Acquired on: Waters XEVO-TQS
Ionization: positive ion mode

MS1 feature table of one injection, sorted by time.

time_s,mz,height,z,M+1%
101,148.923,4.7e6,-,-
101,143.223,4.1e6,-,-
101,283.779,3.8e6,-,-
103,144.504,1.1e8,-,-
103,182.286,7.2e6,-,-
103,194.965,6.8e6,-,-
103,194.837,6.4e6,-,-
103,195.221,6.3e6,-,-
103,148.218,6.1e6,-,-
103,194.773,6.1e6,-,-
103,73.739,5.8e6,-,-
103,195.477,5.6e6,-,-
103,170.951,5.5e6,-,-
103,195.349,5.4e6,-,-
103,194.901,5.4e6,-,-
103,195.413,4.6e6,-,-
103,181.902,4.5e6,-,-
103,194.709,4.3e6,-,-
103,194.005,4.2e6,-,-
103,88.020,4.2e6,-,-
103,293.512,4.0e6,-,-
103,148.538,3.7e6,-,-
103,160.898,3.5e6,-,-
103,281.218,2.9e6,-,-
105,146.873,1.0e8,-,-
105,144.440,8.6e7,-,-
105,146.553,8.4e7,-,-
105,144.312,2.4e7,-,-
105,145.593,1.9e7,-,-
105,146.041,1.6e7,-,-
105,145.785,1.6e7,-,-
105,74.187,7.9e6,-,-
105,148.154,7.8e6,-,-
105,238.124,7.2e6,-,-
105,238.188,6.4e6,-,-
105,237.996,6.3e6,-,-
105,237.740,6.0e6,-,-
105,238.380,5.6e6,-,-
105,237.420,5.2e6,-,-
105,100.445,4.9e6,-,-
